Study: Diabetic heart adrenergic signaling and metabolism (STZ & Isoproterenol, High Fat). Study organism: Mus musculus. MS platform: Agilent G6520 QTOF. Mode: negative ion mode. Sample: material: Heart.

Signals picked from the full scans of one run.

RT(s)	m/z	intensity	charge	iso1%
1288	505.285	7.3e2	-	-
1289	365.890	1.1e3	-	-
1289	473.280	9.9e2	-	-
1289	297.825	9.8e2	-	-
1289	212.931	6.9e2	-	-
1290	299.821	6.8e2	-	-
1291	189.041	8.1e2	-	-
1291	216.915	7.8e2	-	-
1291	192.069	7.5e2	-	-
1295	294.889	1.1e3	-	-
1295	137.936	8.2e2	-	-
1296	257.012	9.8e2	-	-
1296	290.907	9.8e2	-	-
1296	195.045	8.4e2	-	-
1297	318.982	1.1e3	-	-
1297	354.961	8.1e2	-	-
1297	96.971	7.6e2	-	-
1298	378.994	9.8e2	-	-
1298	573.024	8.9e2	-	-
1298	278.991	7.6e2	-	-
1299	260.918	1.1e3	-	-
1299	374.979	7.9e2	-	-
1299	136.892	7.6e2	-	-
1299	456.833	7.1e2	-	-
1301	432.264	8.2e2	-	-
1301	398.864	8.1e2	-	-
1301	211.931	7.0e2	-	-
1302	515.290	7.6e2	-	-
1302	245.009	1.2e3	-	-
1302	303.012	1.1e3	-	-
1302	138.939	8.7e2	-	-
1302	450.311	7.4e2	-	-
1303	255.234	9.1e2	-	-
1304	294.890	1.4e3	-	-
1304	442.869	9.9e2	-	-
1305	330.919	1.0e3	-	-
1305	174.060	9.3e2	-	-
1306	395.869	8.3e2	-	-
1306	332.917	8.1e2	-	-
1307	447.276	1.2e3	-	-
1307	283.266	8.5e2	-	-
1307	501.267	7.9e2	-	-
1307	313.907	6.8e2	-	-
1308	290.904	9.5e2	-	-
1308	501.263	7.8e2	-	-
1308	488.287	7.8e2	-	-
1308	476.332	7.1e2	-	-
1310	444.245	7.2e2	-	-
1312	117.019	8.4e2	-	-
1312	197.957	7.0e2	-	-
1313	214.999	1.2e3	-	-
1313	173.077	7.9e2	-	-
1314	490.292	7.0e2	-	-
1316	196.037	9.8e2	-	-
1316	473.287	7.1e2	-	-
1317	493.132	8.9e2	-	-
1317	432.938	7.1e2	-	-
1319	134.042	1.5e3	-	-
1319	417.097	1.2e3	-	-
1319	408.011	1.1e3	-	-
1319	822.012	9.9e2	-	-
1319	199.043	9.4e2	-	-
1319	208.070	7.7e2	-	-
1320	380.990	1.2e3	-	-
1320	67.021	1.1e3	-	-
1320	820.047	9.5e2	-	-
1320	120.038	7.6e2	-	-
1320	679.966	7.2e2	-	-
1320	753.058	7.0e2	2	61
1321	456.970	1.4e3	-	-
1321	802.033	1.3e3	-	-
1321	438.090	8.0e2	-	-
1321	643.003	7.5e2	-	-
1321	503.071	7.1e2	-	-
1323	489.059	9.8e2	-	-
1323	179.031	8.7e2	-	-
1323	213.001	8.3e2	-	-
1323	283.264	7.8e2	-	-
1324	504.296	7.5e2	-	-
1325	528.927	1.5e3	-	-
1325	434.300	9.9e2	-	-
1325	318.883	7.6e2	-	-
1325	276.934	7.1e2	-	-
1326	447.275	1.2e3	-	-
1326	473.277	8.0e2	-	-
1326	117.020	7.2e2	-	-
1327	197.961	8.6e2	-	-
1327	462.269	7.4e2	-	-
1327	146.029	7.2e2	-	-
1329	313.911	9.1e2	-	-
1330	463.277	1.2e3	-	-
1330	350.860	1.2e3	-	-
1330	174.060	1.0e3	-	-
1331	247.049	1.3e3	-	-
1331	230.916	1.0e3	-	-
1332	176.896	7.9e2	-	-
1334	442.868	8.6e2	-	-
1335	209.935	1.1e3	-	-
1335	505.274	7.5e2	-	-
1335	316.885	7.2e2	-	-
1336	435.281	1.1e3	-	-
1336	1122.018	7.4e2	-	-
1336	416.269	7.3e2	-	-
1337	365.889	9.7e2	-	-
1337	462.272	8.0e2	-	-
1337	371.977	7.8e2	-	-
1338	174.059	9.4e2	-	-
1338	380.904	8.3e2	-	-
1338	270.897	7.3e2	-	-
1339	370.873	1.5e3	-	-
1339	352.860	1.2e3	-	-
1339	477.267	8.3e2	-	-
1339	473.281	8.1e2	-	-
1341	275.221	1.5e3	-	-
1341	318.148	7.1e2	-	-
1342	176.981	9.1e2	-	-
1342	444.241	8.1e2	-	-
1344	268.902	1.5e3	-	-
1344	260.922	1.4e3	-	-
1344	247.045	1.3e3	-	-
1344	275.019	8.0e2	-	-
1344	176.924	7.4e2	-	-
1345	275.106	9.1e2	-	-
1345	297.823	8.0e2	-	-
1346	290.907	1.0e3	-	-
1346	404.235	6.8e2	-	-
1350	294.891	1.4e3	-	-
1353	370.869	1.4e3	-	-
1353	174.060	1.1e3	-	-
1353	518.851	8.2e2	-	-
1353	476.333	7.8e2	-	-
1354	325.019	8.4e2	-	-
1354	477.267	6.8e2	-	-
1355	939.002	7.3e2	-	-
1356	314.907	1.4e3	-	-
1356	462.275	8.9e2	-	-
1356	176.983	7.6e2	-	-
1357	352.860	1.5e3	-	-
1357	235.924	7.6e2	-	-
1358	233.047	1.4e3	-	-
1359	177.038	8.5e2	-	-
1360	290.902	9.2e2	-	-
1361	290.906	8.8e2	-	-
1362	138.941	8.6e2	-	-
1362	477.265	7.4e2	-	-
1362	197.041	7.2e2	-	-
1363	957.232	8.6e2	-	-
1363	500.839	8.3e2	1	43
1364	463.268	1.1e3	-	-
1365	276.933	9.2e2	-	-
1365	98.953	6.9e2	-	-
1366	390.255	8.6e2	-	-
1367	150.971	1.2e3	-	-
1367	235.920	9.8e2	-	-
1367	138.933	8.9e2	-	-
1368	361.037	8.4e2	-	-
1368	384.901	7.2e2	-	-
1368	496.896	6.9e2	-	-
1369	228.947	1.6e3	-	-
1369	176.979	7.0e2	-	-
1371	460.876	1.2e3	-	-
1371	372.975	1.1e3	-	-
1371	556.863	7.8e2	1	39
1371	488.282	7.2e2	-	-
1372	195.908	8.7e2	-	-
1372	462.275	7.0e2	-	-
1373	463.272	1.0e3	-	-
1374	268.905	7.9e2	-	-
1374	416.270	6.8e2	-	-
1375	398.864	1.1e3	-	-
1375	434.296	8.2e2	-	-
1379	489.281	9.8e2	-	-
1379	235.924	8.3e2	-	-
1380	959.974	1.0e3	-	-
1381	215.914	6.9e2	-	-
1382	463.268	7.6e2	-	-
1383	500.836	7.5e2	-	-
1384	268.902	1.1e3	-	-
1385	330.920	1.4e3	-	-
1385	138.942	9.1e2	-	-
1385	137.937	7.2e2	-	-
1388	398.866	9.9e2	-	-
1389	332.915	8.2e2	-	-
1390	230.918	1.3e3	-	-
1391	273.884	9.9e2	-	-
1391	447.277	8.4e2	-	-
1391	216.917	7.4e2	-	-
1392	289.910	1.2e3	-	-
1392	247.048	1.1e3	-	-
1393	247.044	1.1e3	-	-
1393	711.942	7.1e2	-	-
1394	350.858	1.2e3	-	-
1395	276.933	1.2e3	-	-
1395	380.906	1.0e3	-	-
1395	197.959	8.3e2	-	-
1396	254.962	7.7e2	-	-
1397	314.908	1.6e3	-	-
1398	489.279	1.3e3	-	-
1399	209.937	1.2e3	-	-
1400	350.862	1.1e3	-	-
